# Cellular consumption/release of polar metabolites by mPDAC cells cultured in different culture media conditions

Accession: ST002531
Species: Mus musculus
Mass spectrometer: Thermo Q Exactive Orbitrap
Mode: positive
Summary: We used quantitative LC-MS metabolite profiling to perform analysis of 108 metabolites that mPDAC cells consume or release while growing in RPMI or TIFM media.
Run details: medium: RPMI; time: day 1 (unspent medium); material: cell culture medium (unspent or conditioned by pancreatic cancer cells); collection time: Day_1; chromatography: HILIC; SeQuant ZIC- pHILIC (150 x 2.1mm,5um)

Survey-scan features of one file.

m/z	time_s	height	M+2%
161.097	6	8.0e4	-
185.202	46	4.8e4	-
179.126	73	1.1e5	-
171.186	82	7.0e4	-
355.341	86	5.9e4	-
144.983	95	6.2e5	42
133.064	99	4.3e4	-
136.043	101	2.0e5	-
157.170	102	2.6e5	-
234.077	103	2.7e5	-
354.337	105	2.0e5	-
682.363	106	3.1e5	-
848.698	106	1.8e5	-
72.701	107	5.1e5	-
802.556	107	4.1e5	-
647.459	107	3.5e5	-
70.925	108	4.8e5	-
676.699	108	3.8e5	-
591.497	108	3.6e5	-
795.773	108	2.4e5	-
617.627	109	4.5e5	-
159.621	109	3.5e5	-
670.469	109	3.2e5	-
72.813	109	3.2e5	-
668.307	111	6.2e5	-
75.608	111	5.6e5	-
834.601	111	5.6e5	-
76.395	111	5.4e5	-
802.663	111	4.7e5	-
846.683	111	4.6e5	-
74.238	111	3.9e5	-
766.642	111	3.7e5	-
264.964	111	3.6e5	-
70.494	111	3.4e5	-
116.014	111	3.4e5	-
90.188	111	3.2e5	-
85.226	111	3.0e5	-
85.223	111	2.6e5	-
75.719	111	2.6e5	-
88.855	111	2.5e5	-
